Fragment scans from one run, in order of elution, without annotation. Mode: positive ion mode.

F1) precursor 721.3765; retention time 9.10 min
124.090 11
157.128 12
163.076 13
184.071 54
191.174 10
199.135 28
227.122 12
253.133 10
295.079 13
337.101 12
338.110 13
350.965 17
365.139 14
377.325 11
379.181 12
404.288 11
418.341 12
419.235 13
463.093 10
564.245 10
647.297 13
665.310 13
677.385 18
717.382 10
717.482 13
719.381 13
719.476 18
721.368 100

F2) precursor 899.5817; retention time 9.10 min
135.106 8
137.122 8
159.132 9
165.085 6
177.106 7
198.229 10
221.136 7
233.135 7
293.238 7
309.279 8
328.241 8
336.255 7
379.274 8
379.343 7
412.181 7
439.353 8
459.328 8
527.322 7
555.356 10
643.377 7
662.408 7
743.433 8
821.518 9
896.648 15
897.555 18
897.603 12
897.666 7
899.579 100

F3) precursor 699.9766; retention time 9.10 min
117.089 62
133.087 24
184.072 28
186.120 47
244.165 28
273.143 21
337.102 27
337.271 21
367.065 58
369.081 39
379.173 21
383.215 21
389.247 47
423.130 39
425.142 61
433.178 22
447.292 64
459.275 26
479.181 28
505.333 39
553.256 21
563.370 45
564.384 23
687.479 66
696.987 31
697.486 30
697.531 23
699.975 100

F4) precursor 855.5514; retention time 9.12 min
184.075 11
229.146 8
232.130 8
237.103 8
245.139 10
247.215 9
271.205 9
277.216 11
291.202 9
323.215 14
327.226 19
363.306 9
365.143 16
367.111 13
382.177 12
409.143 11
484.351 9
486.216 14
497.301 9
509.369 9
543.344 9
547.395 9
793.418 12
834.584 13
851.438 15
853.452 17
853.584 18
855.556 100

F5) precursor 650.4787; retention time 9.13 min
99.080 7
117.091 4
133.086 3
159.115 3
159.138 3
184.070 3
200.147 3
203.121 3
221.135 3
233.174 6
249.141 3
261.191 3
261.227 3
267.156 3
279.235 4
319.228 4
321.235 3
337.104 100
338.103 15
365.138 5
452.347 3
491.948 4
647.362 3
647.429 4
647.492 3
648.423 3
648.458 4
650.472 6

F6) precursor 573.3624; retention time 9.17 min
93.035 5
138.028 6
139.040 8
159.120 5
165.018 10
167.030 10
171.028 11
183.028 15
207.147 5
211.022 23
212.029 10
213.054 6
222.083 5
224.064 5
239.018 36
240.040 6
247.111 5
257.030 100
257.074 4
258.033 6
275.207 5
303.205 5
313.238 7
386.140 7
463.256 7
517.283 5
571.339 5
571.392 13

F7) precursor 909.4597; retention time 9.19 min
95.085 3
141.078 4
149.096 4
193.093 4
273.181 3
284.021 4
305.169 3
337.106 5
355.285 3
413.374 3
425.380 3
450.363 4
466.284 3
481.180 3
483.372 4
593.332 4
595.245 4
595.343 100
596.345 43
597.308 4
604.310 3
639.337 3
681.289 4
746.497 3
906.131 3
906.520 3
907.546 13
907.634 6

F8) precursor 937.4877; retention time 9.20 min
119.086 5
147.105 4
177.106 5
183.117 4
187.143 5
205.117 4
213.049 5
220.131 5
229.219 6
267.173 5
319.233 6
365.135 8
378.328 5
417.137 4
437.260 4
459.264 4
473.255 4
499.362 6
502.358 4
524.362 4
595.343 100
596.355 38
597.360 8
916.634 6
920.678 5
921.618 20
922.645 9
935.604 6

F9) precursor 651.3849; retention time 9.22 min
96.089 5
101.058 4
110.068 4
137.132 5
149.137 4
150.098 5
171.059 4
204.989 4
207.005 11
221.129 5
232.985 9
250.990 9
278.989 100
279.996 8
283.171 5
295.097 6
297.000 16
317.107 4
335.051 15
337.103 73
338.104 5
353.059 11
360.239 5
409.121 10
445.299 4
465.190 8
584.408 4
649.468 7

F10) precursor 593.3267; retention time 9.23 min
97.063 5
107.089 4
116.105 4
133.094 4
150.061 4
165.015 6
178.128 4
183.140 4
190.995 6
193.007 5
199.131 19
211.024 12
216.181 4
239.027 9
257.028 38
259.030 7
356.310 4
391.202 7
463.193 9
481.203 20
487.353 4
493.265 6
519.260 10
537.269 31
538.267 12
539.285 9
591.412 8
593.327 100

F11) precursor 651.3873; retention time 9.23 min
117.094 3
171.105 3
188.994 9
204.988 9
207.005 8
211.098 5
232.989 7
250.995 12
260.985 10
269.006 3
273.214 3
278.990 100
279.184 4
279.991 14
296.996 11
307.055 3
335.052 18
337.104 38
338.107 9
353.060 13
354.065 3
369.272 4
391.118 3
409.134 7
410.135 4
648.440 4
649.411 4
649.469 7

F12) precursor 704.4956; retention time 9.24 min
138.094 21
140.064 10
156.099 12
158.081 14
176.091 20
184.074 38
195.121 14
277.103 12
305.063 15
339.289 16
351.067 18
365.136 58
369.085 27
426.406 14
435.197 11
504.448 10
522.450 16
524.429 10
525.432 16
540.461 100
541.458 18
542.439 73
543.450 41
544.443 10
687.480 10
688.487 12
702.449 21
702.516 12

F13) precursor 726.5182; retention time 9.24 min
116.075 19
133.084 40
157.104 25
157.122 48
158.130 18
175.132 79
186.122 26
215.171 20
233.174 100
244.169 19
251.174 20
273.178 18
291.222 24
331.215 22
365.135 29
389.245 22
397.266 20
447.286 24
449.304 19
487.325 35
553.430 39
558.419 29
723.471 59
723.509 57
724.394 31
724.469 30
724.543 52
726.528 47

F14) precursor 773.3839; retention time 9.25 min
90.095 12
127.116 10
133.088 23
184.073 78
188.100 11
195.000 32
291.063 11
291.265 10
310.231 17
331.320 12
365.194 12
385.244 10
431.119 11
435.229 14
472.179 10
487.170 14
583.357 11
592.463 11
603.532 27
645.253 12
699.302 11
712.518 9
717.316 14
754.533 11
769.565 16
770.555 29
771.507 18
773.382 100

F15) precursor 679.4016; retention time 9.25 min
123.057 3
127.078 3
133.092 3
159.116 3
189.165 3
199.132 5
201.140 2
205.768 3
229.028 2
265.062 2
291.206 2
309.270 5
310.277 5
320.257 3
333.082 3
337.104 8
338.109 4
364.212 2
365.136 41
366.135 6
498.455 3
623.345 8
624.348 5
676.377 3
677.385 9
677.436 4
677.466 4
679.401 100

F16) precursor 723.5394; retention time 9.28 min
117.090 78
157.123 22
173.115 15
175.131 100
184.070 16
186.121 20
204.154 13
215.139 12
233.173 62
251.181 16
270.705 13
291.218 43
309.227 14
331.216 15
349.260 19
389.248 12
407.303 15
425.314 12
447.293 27
505.334 34
506.337 18
542.437 23
543.438 15
553.427 15
563.374 21
621.430 13
679.461 19
721.380 45

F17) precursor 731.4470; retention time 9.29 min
86.098 4
107.049 4
135.090 4
151.108 4
161.134 5
165.154 5
182.092 4
184.035 4
184.073 100
185.075 7
191.145 6
205.052 4
205.103 4
214.143 4
232.904 4
281.267 4
321.230 4
377.170 4
418.290 4
423.273 4
479.255 4
552.460 6
727.482 4
728.498 81
728.999 93
729.383 9
729.498 56
731.445 81

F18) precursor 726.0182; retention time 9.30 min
117.092 85
157.119 29
175.134 100
186.123 36
215.162 18
233.173 62
291.217 33
302.207 17
309.228 16
331.213 20
349.259 16
389.256 25
407.301 15
425.307 20
447.292 45
500.384 16
503.315 16
505.337 30
553.423 16
561.359 20
563.384 20
564.384 15
621.412 21
679.461 18
723.392 20
723.474 30
723.530 21
724.484 21

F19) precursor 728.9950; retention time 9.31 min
115.077 14
157.119 15
175.132 54
186.120 14
221.136 12
233.171 27
244.166 14
273.187 26
291.215 17
302.210 13
387.232 20
389.246 41
429.277 15
447.288 37
487.332 12
505.343 32
553.422 13
563.377 19
621.419 29
679.461 25
718.007 23
725.468 14
725.566 16
726.022 12
726.492 20
726.535 21
727.494 21
728.996 100

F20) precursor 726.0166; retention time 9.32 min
99.080 20
115.074 22
117.090 91
157.119 29
159.136 22
175.132 100
176.137 25
186.122 36
204.152 19
215.142 29
231.154 17
233.174 70
273.194 19
291.215 57
337.273 20
349.251 24
371.238 18
389.256 34
407.303 32
425.315 18
447.287 40
465.338 23
505.327 37
506.345 19
563.370 40
621.416 39
723.393 38
723.481 39

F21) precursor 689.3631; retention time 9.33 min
97.063 9
163.054 7
164.918 10
165.091 9
169.011 17
177.166 7
184.079 8
187.025 12
197.007 15
198.008 9
215.014 10
217.052 8
271.085 12
277.207 8
337.273 9
423.198 12
441.212 7
447.234 8
479.259 56
480.267 13
481.266 8
497.270 25
501.316 7
546.307 8
633.302 14
687.416 74
687.482 57
689.362 100

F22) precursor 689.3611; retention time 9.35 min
109.078 8
141.020 15
149.068 8
169.012 17
184.071 15
187.021 15
197.010 8
215.017 13
218.058 8
227.125 11
292.126 11
293.133 9
361.243 8
375.267 9
407.237 8
479.263 53
480.275 8
481.269 10
497.269 55
498.276 24
531.344 10
531.370 10
545.304 14
633.309 12
685.471 8
687.421 59
687.484 50
689.360 100

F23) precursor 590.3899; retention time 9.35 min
81.075 5
103.054 4
105.071 5
124.083 4
129.068 4
139.042 8
151.003 3
165.019 11
167.031 10
183.024 12
193.028 4
199.127 14
211.023 18
239.021 33
244.210 4
257.028 100
258.031 15
258.086 4
309.276 22
310.134 4
310.282 6
313.093 10
335.179 4
337.097 4
396.377 5
437.225 5
548.416 4
588.394 4

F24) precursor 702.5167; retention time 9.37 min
109.098 10
138.090 9
139.095 9
145.107 13
149.118 8
156.101 27
174.115 16
184.072 48
184.110 8
225.108 11
337.212 9
337.277 10
339.286 26
365.138 8
369.082 11
395.134 8
407.350 8
426.399 12
451.231 9
522.453 15
523.456 14
540.459 100
541.460 21
542.461 8
586.416 13
699.447 10
699.500 9
702.509 33

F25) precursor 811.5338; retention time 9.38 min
89.056 9
184.072 100
201.165 9
207.987 10
209.116 7
218.128 7
223.166 9
228.129 8
243.155 8
283.262 8
309.201 8
335.210 10
345.190 7
365.137 19
383.273 8
431.301 8
439.348 10
459.321 8
597.426 8
604.558 7
613.316 7
626.523 11
629.565 11
689.390 7
809.522 8
809.567 12
809.618 11
811.531 61

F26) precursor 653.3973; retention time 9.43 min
109.064 7
117.100 6
129.088 7
133.082 8
137.129 8
171.128 7
199.106 7
199.145 6
213.115 6
213.143 7
217.103 10
232.161 7
243.168 7
278.991 7
283.172 8
284.208 6
293.055 7
311.291 12
337.106 20
338.115 10
419.228 8
585.406 100
586.418 39
587.413 10
607.411 10
608.394 13
650.458 9
651.474 24

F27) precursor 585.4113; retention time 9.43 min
123.042 9
147.113 6
155.084 9
167.083 9
177.123 7
179.103 9
190.995 11
191.144 8
194.040 6
201.161 6
207.103 7
211.147 10
243.030 7
249.102 7
257.026 7
258.149 8
259.165 5
269.185 7
282.278 9
295.151 5
379.332 6
423.321 6
449.336 9
459.254 8
539.413 6
565.428 5
583.426 11
585.409 100

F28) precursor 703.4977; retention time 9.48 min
175.139 14
184.077 44
227.128 19
247.148 19
257.022 25
281.168 14
305.064 15
321.058 100
322.064 22
333.064 14
339.294 17
349.055 34
351.077 16
361.162 73
367.064 27
369.069 16
377.125 22
405.114 17
425.134 16
447.208 15
476.228 26
540.450 16
585.407 38
650.336 15
663.409 14
701.373 16
701.464 33
703.499 81

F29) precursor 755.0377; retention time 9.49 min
99.078 40
115.075 31
117.089 61
143.107 24
157.119 54
175.131 54
184.071 20
197.113 26
233.174 100
251.180 36
291.214 41
309.216 23
349.257 40
361.274 35
389.250 40
425.318 29
447.283 20
465.341 29
505.335 37
560.505 35
563.376 25
621.415 20
679.467 21
697.479 23
722.551 40
735.595 20
753.475 47
753.537 30

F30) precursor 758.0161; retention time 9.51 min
117.084 9
175.132 13
176.134 7
184.074 100
185.083 7
186.123 13
197.123 8
215.148 7
233.179 13
260.234 7
313.191 10
389.249 16
439.073 8
447.289 11
448.299 9
506.339 11
545.356 8
560.498 20
561.507 15
563.379 9
564.373 7
722.556 11
723.560 7
737.492 10
755.033 7
755.552 27
756.462 7
758.017 65

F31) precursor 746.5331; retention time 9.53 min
107.084 6
117.091 8
121.103 6
122.110 4
137.061 4
157.123 11
167.081 5
184.072 100
218.049 5
227.132 4
255.158 7
309.286 5
354.979 6
424.430 4
445.338 4
464.315 4
471.260 5
505.331 7
515.654 4
577.526 9
605.554 17
621.420 10
677.436 4
678.465 4
686.411 4
731.509 5
743.487 10
744.497 7

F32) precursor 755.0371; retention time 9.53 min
115.076 21
117.089 47
157.125 26
175.132 100
176.136 17
184.073 18
186.125 21
215.141 33
233.175 60
244.165 17
262.193 15
291.218 28
302.208 13
349.256 15
371.243 15
389.249 25
390.250 12
407.301 17
447.294 33
448.290 15
505.337 26
506.334 14
563.375 25
564.383 13
621.417 18
679.459 16
737.496 13
753.490 17

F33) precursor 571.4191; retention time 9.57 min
93.069 6
109.100 7
133.098 8
134.056 8
147.006 7
147.113 6
148.118 6
149.128 7
153.985 8
156.145 6
159.115 6
173.129 7
242.883 10
247.237 7
249.140 7
257.028 7
295.227 7
337.111 5
363.269 6
409.292 10
411.370 6
511.362 7
554.460 7
568.391 5
569.347 8
569.420 17
569.523 10
571.413 100

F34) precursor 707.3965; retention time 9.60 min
113.061 4
295.007 4
315.025 4
323.079 2
333.042 2
357.259 4
365.136 11
366.136 2
389.103 7
401.295 2
505.285 2
521.198 2
534.284 3
539.298 5
577.263 13
595.276 3
596.261 3
605.332 3
607.364 2
649.311 4
650.318 3
651.333 12
652.341 8
653.335 4
704.515 4
705.385 8
705.442 5
707.396 100

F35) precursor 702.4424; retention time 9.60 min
151.145 4
177.017 5
184.074 10
223.024 24
224.030 5
227.129 5
248.982 5
249.004 9
250.007 4
251.017 6
257.029 8
267.006 11
276.993 8
295.006 100
296.014 6
311.000 11
313.017 56
314.023 5
315.020 7
333.035 11
339.289 4
341.161 4
369.077 22
425.148 5
426.149 5
531.381 4
699.442 7
699.499 6

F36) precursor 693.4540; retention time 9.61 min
89.061 9
89.078 10
98.071 12
110.105 11
112.118 9
117.069 9
119.097 10
173.043 10
184.075 9
191.154 11
219.105 9
249.104 17
329.247 14
333.199 11
438.206 9
457.495 12
483.382 13
491.418 9
505.348 11
507.368 16
519.376 9
523.338 9
661.474 16
690.432 9
691.392 15
691.464 16
691.509 22
693.455 100

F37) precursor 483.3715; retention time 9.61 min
94.078 5
95.047 5
109.064 6
121.102 5
128.059 6
132.083 4
133.082 6
155.109 5
191.090 7
306.179 5
310.169 9
313.303 7
331.298 6
337.091 4
361.277 4
393.302 4
408.281 4
450.356 4
466.397 4
480.378 6
481.253 4
481.313 4
481.362 32
481.487 4
483.374 100

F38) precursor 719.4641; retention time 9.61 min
184.072 16
211.089 12
221.005 16
239.011 11
239.091 15
241.144 12
264.996 25
283.010 19
292.999 11
293.063 13
311.079 11
323.140 20
337.100 11
339.068 27
367.064 11
367.135 18
385.076 17
395.132 12
423.201 24
424.208 16
497.266 14
525.262 17
531.359 19
667.322 21
701.479 12
717.451 28
717.563 12
719.471 100

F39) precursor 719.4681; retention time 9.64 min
97.103 9
184.072 35
255.015 15
264.997 26
283.008 18
292.133 9
309.126 9
311.010 20
311.070 14
321.059 10
323.146 13
333.041 36
337.103 14
339.068 28
349.122 20
367.145 22
389.090 12
423.197 21
437.212 11
525.272 14
531.368 20
575.286 10
667.331 15
703.509 15
716.466 14
717.446 20
717.530 18
719.475 100

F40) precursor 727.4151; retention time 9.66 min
92.061 5
149.135 4
217.038 3
249.109 5
291.213 3
299.112 3
305.040 5
313.012 6
325.199 4
333.032 5
401.223 3
433.264 7
442.129 4
461.253 3
585.517 3
615.301 4
667.480 4
670.345 3
671.347 13
723.388 7
724.396 12
724.483 4
724.534 5
724.975 8
725.405 13
725.492 12
725.506 14
727.414 100

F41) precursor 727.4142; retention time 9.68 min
115.077 6
121.119 5
184.076 5
207.186 7
237.108 6
263.162 6
269.225 6
286.122 7
413.147 5
416.241 5
434.262 6
483.371 6
541.221 8
556.209 6
599.444 6
653.330 7
667.313 6
671.344 23
672.366 7
723.396 15
723.499 6
724.400 31
724.484 11
724.605 6
724.961 7
725.400 15
725.554 13
727.416 100

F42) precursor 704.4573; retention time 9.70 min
184.069 4
207.026 7
223.025 7
225.037 19
249.002 11
251.018 6
267.013 9
269.031 6
295.010 20
296.008 4
297.023 100
298.026 7
299.026 4
313.019 11
315.033 86
316.034 9
323.077 6
333.039 4
353.088 4
369.079 6
371.096 19
379.139 4
427.159 13
483.224 6
577.256 4
651.330 11
701.456 11
702.461 9

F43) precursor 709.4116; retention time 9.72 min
184.071 1
297.021 2
298.026 1
315.031 2
337.103 5
338.107 1
365.138 1
505.281 1
521.198 1
523.215 1
551.271 1
577.258 1
579.273 4
580.280 1
595.266 1
597.283 1
607.340 3
633.321 1
634.323 1
635.335 1
651.333 4
652.340 2
653.352 8
653.433 1
654.356 4
707.398 33
709.411 100

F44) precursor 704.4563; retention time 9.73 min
207.028 7
223.023 7
225.039 15
249.002 11
251.017 9
267.014 14
269.029 9
295.008 22
297.024 100
298.023 13
313.022 12
315.033 100
316.038 11
317.041 5
323.076 6
333.038 7
337.102 17
351.068 5
353.087 4
369.077 5
371.094 19
379.135 5
393.294 6
427.157 14
483.225 4
577.251 5
651.335 12
702.463 7

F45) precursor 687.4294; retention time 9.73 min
153.138 6
171.103 6
184.078 7
189.111 9
195.034 6
207.027 13
226.048 6
229.030 5
245.142 9
249.001 7
251.025 12
269.028 12
287.274 6
289.179 5
297.021 100
298.028 11
313.013 6
315.034 43
327.228 6
339.303 8
371.097 6
407.212 5
481.390 9
509.383 10
531.385 5
671.495 5
685.483 10
687.422 22

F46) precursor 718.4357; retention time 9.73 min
184.071 9
237.002 11
239.088 30
240.092 7
267.084 10
281.029 9
292.991 7
295.151 29
311.000 8
311.074 20
321.135 8
323.148 32
325.193 10
329.014 8
339.070 8
349.122 8
367.138 18
368.136 8
393.303 9
395.135 9
397.219 21
423.200 100
424.202 18
497.269 34
525.270 9
611.269 7
667.321 9
701.492 8

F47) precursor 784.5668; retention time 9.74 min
115.076 2
117.091 12
157.125 5
175.135 5
184.073 11
186.123 2
215.141 5
233.174 13
244.163 4
291.219 4
302.712 2
313.200 2
331.245 2
389.246 2
393.296 100
394.301 23
395.303 5
413.264 42
414.266 15
442.340 3
503.321 2
505.336 4
621.417 3
738.505 2
782.565 4
782.634 2
784.561 4

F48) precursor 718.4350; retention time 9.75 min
184.081 12
193.009 12
237.006 19
237.046 12
239.015 15
255.020 12
267.085 18
281.027 20
283.007 13
309.030 10
311.002 25
311.074 14
323.146 20
325.200 19
329.011 20
339.141 19
351.149 11
367.142 34
383.093 21
393.294 45
395.135 17
397.220 24
423.201 100
424.200 20
441.138 11
525.257 18
525.289 15
715.479 20

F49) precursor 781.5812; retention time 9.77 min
115.075 17
117.090 34
157.119 42
175.132 32
186.124 35
204.151 14
215.150 12
233.173 63
244.163 15
251.182 12
273.182 14
291.215 23
349.261 10
367.265 13
389.250 15
393.292 41
407.299 11
413.266 21
429.286 9
447.289 13
500.376 9
505.336 16
506.341 12
558.412 12
563.374 19
679.451 10
779.448 100
781.574 14

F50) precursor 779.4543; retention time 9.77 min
108.086 5
115.077 8
117.092 18
157.121 9
159.145 5
173.118 5
175.133 30
204.152 6
233.173 13
234.173 4
291.217 10
309.221 5
323.252 5
337.106 5
367.265 7
371.256 5
384.288 5
407.298 7
413.266 7
447.286 9
465.362 6
503.311 5
523.385 5
621.425 9
677.396 4
705.385 6
737.499 6
779.458 100

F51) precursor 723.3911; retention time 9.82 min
133.089 3
191.202 3
195.133 4
223.115 4
240.092 3
309.265 4
312.069 3
333.039 4
367.144 4
389.115 4
423.239 3
483.415 4
521.276 4
555.212 4
593.327 6
599.416 4
600.428 4
611.275 5
621.319 5
622.305 4
667.320 11
668.354 5
720.387 3
720.483 4
721.426 7
721.491 10
721.535 6
723.391 100

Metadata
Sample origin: Homo sapiens
Mass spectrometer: maXis
Study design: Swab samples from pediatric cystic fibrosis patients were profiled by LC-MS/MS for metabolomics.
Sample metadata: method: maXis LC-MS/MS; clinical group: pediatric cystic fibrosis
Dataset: Pediatric CF samples
Tags: Cystic fibrosis, pediatric
